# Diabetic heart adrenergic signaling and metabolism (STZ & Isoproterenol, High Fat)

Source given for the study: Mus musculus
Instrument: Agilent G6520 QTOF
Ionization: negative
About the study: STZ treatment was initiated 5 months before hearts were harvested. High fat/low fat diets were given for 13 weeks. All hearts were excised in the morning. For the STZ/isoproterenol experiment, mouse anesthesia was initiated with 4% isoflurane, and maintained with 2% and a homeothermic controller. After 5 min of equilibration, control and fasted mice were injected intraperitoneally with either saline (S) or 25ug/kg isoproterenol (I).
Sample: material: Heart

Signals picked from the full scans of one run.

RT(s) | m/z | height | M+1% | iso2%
225 | 272.884 | 9.2e2 | - | -
225 | 291.092 | 7.2e2 | - | -
225 | 286.914 | 6.6e2 | - | -
225 | 193.060 | 5.6e2 | - | -
226 | 198.956 | 9.6e2 | - | -
226 | 162.839 | 7.4e2 | - | -
226 | 132.898 | 5.6e2 | - | -
229 | 246.049 | 1.3e3 | - | -
229 | 130.993 | 8.8e2 | - | -
231 | 637.212 | 6.5e2 | - | -
231 | 276.932 | 6.4e2 | - | -
232 | 429.138 | 1.1e3 | - | -
232 | 101.025 | 9.8e2 | - | -
234 | 845.609 | 8.7e2 | - | -
234 | 259.924 | 6.3e2 | - | -
234 | 274.052 | 6.0e2 | - | -
235 | 89.026 | 8.8e2 | - | -
235 | 234.999 | 6.1e2 | - | -
235 | 636.215 | 5.6e2 | - | -
236 | 314.042 | 6.9e2 | - | -
236 | 263.008 | 5.8e2 | - | -
236 | 700.511 | 5.6e2 | - | -
237 | 249.039 | 9.8e2 | - | -
237 | 171.104 | 7.5e2 | - | -
238 | 199.805 | 9.4e2 | - | -
238 | 312.046 | 8.5e2 | - | -
238 | 193.056 | 6.1e2 | - | -
239 | 162.842 | 8.0e2 | - | -
240 | 180.988 | 5.8e2 | - | -
241 | 233.002 | 1.2e3 | - | -
241 | 233.044 | 7.8e2 | - | -
241 | 171.136 | 6.1e2 | - | -
241 | 176.983 | 5.9e2 | - | -
241 | 121.029 | 5.9e2 | - | -
241 | 724.501 | 5.7e2 | - | -
243 | 877.948 | 5.9e2 | - | -
243 | 710.949 | 5.7e2 | - | -
244 | 429.133 | 1.1e3 | - | -
244 | 316.884 | 6.5e2 | - | -
244 | 180.990 | 6.1e2 | - | -
245 | 177.042 | 8.4e2 | - | -
245 | 314.046 | 6.5e2 | - | -
246 | 330.920 | 8.7e2 | - | -
246 | 162.839 | 8.2e2 | - | -
246 | 480.972 | 6.0e2 | - | -
247 | 406.159 | 1.3e3 | - | -
247 | 392.292 | 1.1e3 | - | -
247 | 637.204 | 7.5e2 | - | -
247 | 316.878 | 7.3e2 | - | -
247 | 132.900 | 5.9e2 | - | -
248 | 281.249 | 1.2e3 | 30 | -
248 | 332.270 | 7.2e2 | - | -
248 | 389.306 | 6.4e2 | - | -
248 | 430.975 | 6.3e2 | - | -
249 | 465.133 | 8.9e2 | - | -
249 | 325.026 | 8.2e2 | - | -
249 | 210.929 | 7.5e2 | - | -
249 | 325.184 | 6.6e2 | - | -
250 | 429.139 | 9.1e2 | - | -
250 | 270.253 | 8.5e2 | - | -
250 | 293.181 | 7.6e2 | - | -
250 | 195.909 | 7.1e2 | - | -
250 | 265.037 | 6.7e2 | - | -
251 | 174.058 | 6.4e2 | - | -
252 | 120.040 | 9.8e2 | - | -
252 | 239.128 | 7.9e2 | - | -
252 | 291.090 | 6.6e2 | - | -
253 | 391.020 | 1.2e3 | - | -
253 | 116.964 | 1.2e3 | - | -
254 | 233.046 | 9.4e2 | - | -
254 | 259.923 | 7.4e2 | - | -
254 | 174.061 | 5.9e2 | - | -
254 | 284.415 | 5.8e2 | - | -
254 | 996.011 | 5.7e2 | - | -
254 | 351.225 | 5.7e2 | - | -
255 | 246.049 | 9.7e2 | - | -
256 | 280.988 | 5.9e2 | - | -
257 | 316.882 | 7.3e2 | - | -
258 | 233.002 | 1.2e3 | - | -
259 | 465.144 | 9.1e2 | - | -
259 | 329.288 | 6.1e2 | - | -
260 | 691.977 | 7.5e2 | - | -
260 | 877.949 | 6.2e2 | - | -
260 | 281.248 | 6.1e2 | - | -
260 | 210.934 | 5.6e2 | - | -
261 | 136.935 | 1.2e3 | - | -
261 | 160.843 | 6.8e2 | - | -
261 | 248.048 | 5.7e2 | - | -
262 | 265.029 | 5.9e2 | - | -
263 | 312.909 | 1.1e3 | - | -
263 | 176.897 | 1.1e3 | - | -
263 | 389.309 | 8.7e2 | - | -
263 | 177.040 | 8.3e2 | - | -
263 | 274.053 | 6.1e2 | - | -
264 | 422.230 | 1.1e3 | - | -
264 | 242.221 | 6.1e2 | - | -
264 | 636.211 | 5.9e2 | - | -
265 | 380.975 | 6.6e2 | - | -
266 | 286.913 | 7.8e2 | - | -
266 | 330.977 | 7.1e2 | - | -
266 | 724.499 | 6.3e2 | - | -
267 | 315.255 | 9.5e2 | - | -
268 | 208.072 | 1.3e3 | - | -
270 | 325.033 | 1.1e3 | - | -
270 | 160.841 | 6.4e2 | - | -
271 | 171.140 | 8.4e2 | - | -
271 | 314.908 | 6.1e2 | - | -
271 | 332.269 | 5.7e2 | - | -
272 | 291.099 | 5.6e2 | - | -
273 | 275.110 | 1.1e3 | - | -
273 | 345.089 | 5.8e2 | - | -
274 | 249.039 | 8.5e2 | - | -
275 | 330.922 | 8.4e2 | - | -
275 | 130.993 | 7.3e2 | - | -
276 | 294.137 | 7.9e2 | - | -
276 | 176.983 | 7.4e2 | - | -
277 | 174.058 | 6.2e2 | - | -
278 | 272.882 | 9.9e2 | - | -
278 | 230.986 | 7.5e2 | - | -
278 | 291.092 | 6.9e2 | - | -
279 | 213.185 | 1.2e3 | - | -
279 | 465.135 | 1.0e3 | - | -
281 | 289.062 | 1.2e3 | - | -
281 | 233.041 | 9.8e2 | - | -
281 | 196.905 | 8.5e2 | - | -
282 | 269.216 | 1.2e3 | - | -
282 | 265.148 | 9.8e2 | - | -
282 | 345.094 | 7.7e2 | - | -
282 | 276.933 | 6.3e2 | - | -
283 | 674.488 | 7.0e2 | - | -
284 | 153.023 | 9.9e2 | - | -
285 | 198.955 | 8.9e2 | - | -
285 | 202.053 | 6.2e2 | - | -
286 | 299.258 | 1.0e3 | - | -
286 | 828.648 | 6.6e2 | - | -
287 | 325.028 | 1.2e3 | - | -
287 | 257.926 | 9.8e2 | - | -
287 | 314.907 | 5.6e2 | - | -
288 | 180.990 | 7.6e2 | - | -
289 | 263.007 | 6.9e2 | - | -
289 | 260.920 | 6.1e2 | - | -
290 | 176.897 | 1.3e3 | - | -
290 | 157.123 | 9.7e2 | - | -
291 | 329.093 | 6.0e2 | - | -
293 | 828.992 | 5.8e2 | - | -
294 | 116.072 | 6.0e2 | - | -
295 | 286.912 | 9.0e2 | - | -
295 | 288.909 | 6.1e2 | - | -
296 | 272.883 | 9.9e2 | - | -
296 | 234.999 | 5.7e2 | - | -
297 | 259.922 | 7.8e2 | - | -
297 | 325.184 | 6.2e2 | - | -
298 | 465.142 | 8.2e2 | - | -
298 | 336.898 | 7.2e2 | - | -
298 | 345.089 | 6.1e2 | - | -
298 | 276.934 | 5.6e2 | - | -
299 | 291.095 | 7.0e2 | - | -
299 | 889.962 | 6.1e2 | - | -
302 | 871.625 | 9.3e2 | - | -
302 | 599.234 | 7.5e2 | - | -
303 | 152.940 | 6.2e2 | - | -
304 | 316.881 | 9.1e2 | - | -
304 | 745.921 | 5.9e2 | - | -
305 | 210.931 | 7.9e2 | - | -
305 | 209.069 | 6.8e2 | - | -
305 | 724.499 | 5.8e2 | - | -
306 | 325.029 | 1.1e3 | - | -
306 | 185.155 | 8.2e2 | - | -
307 | 422.227 | 1.0e3 | - | -
307 | 233.040 | 9.7e2 | - | -
307 | 260.916 | 5.8e2 | - | -
307 | 230.985 | 5.6e2 | - | -
308 | 176.895 | 1.1e3 | - | -
308 | 249.039 | 9.8e2 | - | -
308 | 637.209 | 6.7e2 | - | -
309 | 286.914 | 8.2e2 | - | -
309 | 280.984 | 6.2e2 | - | -
310 | 265.029 | 5.9e2 | - | -
311 | 293.176 | 7.7e2 | - | -
311 | 263.007 | 6.9e2 | - | -
313 | 230.988 | 7.6e2 | - | -
314 | 233.004 | 1.3e3 | - | -
314 | 367.248 | 7.0e2 | - | -
314 | 330.974 | 6.5e2 | - | -
314 | 259.920 | 5.9e2 | - | -
314 | 444.135 | 5.8e2 | - | -
315 | 603.960 | 6.6e2 | - | -
316 | 289.063 | 1.3e3 | - | -
316 | 193.062 | 6.2e2 | - | -
317 | 345.093 | 6.8e2 | - | -
318 | 210.929 | 5.6e2 | - | -
319 | 392.290 | 1.1e3 | - | -
319 | 286.912 | 8.0e2 | - | -
319 | 465.144 | 7.8e2 | - | -
319 | 336.901 | 7.2e2 | - | -
319 | 290.062 | 6.4e2 | - | -
320 | 275.109 | 1.0e3 | - | -
320 | 284.271 | 7.7e2 | - | -
321 | 135.896 | 1.0e3 | - | -
321 | 274.053 | 6.3e2 | - | -
321 | 724.505 | 6.1e2 | - | -
322 | 272.886 | 8.8e2 | - | -
324 | 674.484 | 8.6e2 | - | -
324 | 345.088 | 6.2e2 | - | -
325 | 176.898 | 1.1e3 | - | -
325 | 332.271 | 6.7e2 | - | -
325 | 330.978 | 6.5e2 | - | -
325 | 180.989 | 6.4e2 | - | -
326 | 233.044 | 9.5e2 | - | -
327 | 380.977 | 5.9e2 | - | -
328 | 177.042 | 1.3e3 | - | -
328 | 120.038 | 9.2e2 | - | -
328 | 389.305 | 7.1e2 | - | -
328 | 176.985 | 6.4e2 | - | -
329 | 210.932 | 7.8e2 | - | -
329 | 314.903 | 5.9e2 | - | -
330 | 392.292 | 1.0e3 | - | -
330 | 195.906 | 9.7e2 | - | -
330 | 329.287 | 5.8e2 | - | -
332 | 691.976 | 6.9e2 | - | -
333 | 174.060 | 6.6e2 | - | -
333 | 871.629 | 5.8e2 | - | -
334 | 263.008 | 7.0e2 | - | -
334 | 193.054 | 6.8e2 | - | -
336 | 141.019 | 9.4e2 | - | -
336 | 180.990 | 6.1e2 | - | -
336 | 1113.985 | 5.7e2 | - | -
337 | 938.993 | 9.4e2 | - | -
337 | 465.135 | 8.0e2 | - | -
337 | 889.963 | 5.7e2 | - | -
337 | 430.977 | 5.7e2 | - | -
338 | 272.883 | 8.5e2 | - | -
338 | 316.883 | 6.7e2 | - | -
340 | 422.228 | 8.8e2 | - | -
340 | 198.956 | 8.4e2 | - | -
342 | 647.468 | 6.0e2 | - | -
343 | 336.901 | 6.4e2 | - | -
344 | 174.956 | 5.9e2 | - | -
346 | 275.108 | 1.1e3 | - | -
346 | 637.207 | 6.4e2 | - | -
346 | 281.248 | 5.8e2 | - | -
347 | 1010.005 | 7.6e2 | - | -
347 | 291.094 | 6.7e2 | - | -
347 | 745.926 | 5.6e2 | - | -
348 | 259.923 | 7.7e2 | - | -
348 | 407.155 | 5.8e2 | - | -
349 | 981.303 | 5.8e2 | - | -
350 | 227.201 | 7.5e2 | - | -
350 | 256.237 | 7.3e2 | - | -
351 | 257.924 | 1.0e3 | - | -
352 | 938.985 | 7.9e2 | - | -
352 | 281.252 | 6.1e2 | - | -
353 | 599.233 | 8.3e2 | - | -
353 | 212.082 | 6.9e2 | - | -
353 | 1161.988 | 6.7e2 | - | -
354 | 272.886 | 9.7e2 | - | -
354 | 173.958 | 6.2e2 | - | -
354 | 176.983 | 6.2e2 | - | -
355 | 330.976 | 6.0e2 | - | -
356 | 1015.990 | 5.6e2 | - | -
358 | 289.124 | 8.1e2 | - | -
358 | 330.918 | 7.7e2 | - | -
360 | 318.883 | 6.2e2 | - | -
361 | 210.934 | 7.9e2 | - | -
361 | 519.114 | 5.8e2 | - | -
362 | 289.127 | 5.6e2 | - | -
363 | 221.081 | 6.3e2 | - | -
364 | 312.909 | 9.6e2 | - | -
364 | 257.924 | 9.2e2 | - | -
364 | 316.878 | 5.9e2 | - | -
365 | 332.270 | 7.7e2 | - | -
365 | 209.070 | 6.4e2 | - | -
365 | 263.007 | 5.6e2 | - | -
366 | 691.977 | 7.6e2 | - | -
367 | 174.060 | 7.1e2 | - | -
368 | 330.971 | 5.7e2 | - | -
369 | 389.309 | 9.6e2 | - | -
369 | 828.646 | 7.0e2 | 69 | -
370 | 241.215 | 6.6e2 | - | -
370 | 176.981 | 5.8e2 | - | -
371 | 174.058 | 6.0e2 | - | -
371 | 227.199 | 5.7e2 | - | -
372 | 193.053 | 7.3e2 | - | -
373 | 160.841 | 8.3e2 | - | -
373 | 345.092 | 7.1e2 | - | -
374 | 367.245 | 7.4e2 | - | -
375 | 249.039 | 9.1e2 | - | -
375 | 233.043 | 8.1e2 | - | -
377 | 227.201 | 8.3e2 | - | -
378 | 234.998 | 5.6e2 | - | -
379 | 1122.019 | 1.2e3 | 33 | -
381 | 845.610 | 8.7e2 | - | -
381 | 196.904 | 8.0e2 | - | -
382 | 330.920 | 1.0e3 | - | -
383 | 314.904 | 5.8e2 | - | -
384 | 330.977 | 6.9e2 | - | -
384 | 132.868 | 6.4e2 | - | -
384 | 603.963 | 6.0e2 | - | -
386 | 199.805 | 8.4e2 | - | -
386 | 407.156 | 5.9e2 | - | -
388 | 241.219 | 7.1e2 | - | -
388 | 291.091 | 6.1e2 | - | -
389 | 272.885 | 7.9e2 | - | -
389 | 242.177 | 5.8e2 | - | -
389 | 281.249 | 5.7e2 | - | -
390 | 177.042 | 8.6e2 | - | -
390 | 465.142 | 7.1e2 | - | -
391 | 210.931 | 6.2e2 | - | -
391 | 325.181 | 6.1e2 | - | -
391 | 889.964 | 6.1e2 | - | -
391 | 180.990 | 6.0e2 | - | -
391 | 724.496 | 5.7e2 | - | -
392 | 162.840 | 8.8e2 | - | -
392 | 637.210 | 7.8e2 | 52 | -
393 | 325.028 | 1.1e3 | - | -
394 | 259.922 | 8.6e2 | - | -
395 | 160.843 | 7.9e2 | - | -
395 | 636.209 | 5.9e2 | - | -
397 | 271.105 | 1.0e3 | - | -
397 | 345.090 | 6.4e2 | - | -
398 | 444.132 | 5.6e2 | - | -
400 | 249.042 | 9.6e2 | - | -
400 | 198.955 | 9.2e2 | - | -
400 | 327.028 | 6.0e2 | - | -
400 | 174.061 | 5.8e2 | - | -
404 | 193.054 | 7.5e2 | - | -
404 | 939.000 | 7.0e2 | - | -
404 | 603.958 | 5.7e2 | - | -
405 | 745.927 | 6.7e2 | - | -
405 | 699.501 | 6.7e2 | - | -
405 | 259.917 | 5.7e2 | - | -
406 | 136.933 | 1.2e3 | - | -
406 | 177.041 | 8.7e2 | - | -
406 | 636.218 | 5.8e2 | - | -
406 | 325.186 | 5.7e2 | - | -
407 | 422.226 | 7.6e2 | - | -
407 | 871.625 | 6.8e2 | - | -
410 | 111.000 | 6.1e2 | - | -
411 | 198.956 | 7.7e2 | - | -
412 | 180.991 | 5.8e2 | - | -
413 | 871.625 | 8.2e2 | - | -
413 | 249.037 | 7.6e2 | - | -
413 | 263.010 | 5.8e2 | - | -
414 | 289.060 | 1.3e3 | - | -
416 | 195.906 | 9.8e2 | - | -
416 | 603.961 | 6.7e2 | - | -
416 | 327.025 | 5.7e2 | - | -
417 | 174.956 | 5.7e2 | - | -
418 | 152.939 | 6.7e2 | - | -
418 | 710.943 | 5.6e2 | - | -
419 | 199.803 | 6.9e2 | - | -
419 | 193.057 | 6.9e2 | - | -
420 | 480.970 | 5.7e2 | - | -
422 | 332.272 | 6.1e2 | - | -
423 | 289.063 | 1.1e3 | - | -
423 | 135.895 | 1.1e3 | - | -
423 | 177.045 | 9.6e2 | - | -
424 | 241.215 | 6.5e2 | - | -
426 | 407.165 | 7.4e2 | - | -
427 | 289.059 | 1.1e3 | - | -
427 | 257.925 | 8.6e2 | - | -
427 | 345.096 | 6.7e2 | - | -
428 | 330.918 | 7.3e2 | - | -
429 | 157.123 | 9.0e2 | - | -
429 | 330.978 | 6.9e2 | - | -
430 | 329.288 | 6.1e2 | - | -
433 | 284.265 | 6.3e2 | - | -
433 | 229.108 | 6.2e2 | - | -
433 | 174.059 | 5.8e2 | - | -
434 | 198.954 | 8.0e2 | - | -
434 | 599.236 | 7.3e2 | - | -
434 | 263.008 | 6.6e2 | - | -
434 | 345.172 | 6.5e2 | - | -
434 | 280.985 | 6.4e2 | - | -
434 | 271.206 | 5.9e2 | - | -
435 | 422.232 | 1.0e3 | - | -
436 | 180.990 | 7.2e2 | - | -
436 | 828.650 | 6.4e2 | - | -
438 | 465.134 | 7.7e2 | - | -
439 | 316.883 | 8.1e2 | - | -
441 | 289.060 | 1.3e3 | - | -
442 | 380.974 | 7.6e2 | - | -
443 | 120.038 | 8.8e2 | - | -
443 | 272.887 | 8.5e2 | - | -
444 | 272.884 | 1.1e3 | - | -
445 | 325.031 | 1.1e3 | - | -
445 | 286.913 | 9.1e2 | - | -
445 | 389.307 | 7.7e2 | - | -
445 | 314.906 | 6.3e2 | - | -
446 | 146.028 | 1.2e3 | - | -
446 | 198.956 | 8.1e2 | - | -
446 | 430.972 | 6.4e2 | - | -
446 | 345.094 | 6.0e2 | - | -
447 | 171.139 | 6.5e2 | - | -
449 | 275.107 | 1.1e3 | - | -
450 | 745.927 | 6.8e2 | - | -
451 | 193.055 | 8.6e2 | - | -
451 | 325.024 | 8.1e2 | - | -
451 | 845.613 | 7.0e2 | 44 | -
452 | 130.993 | 7.4e2 | - | -
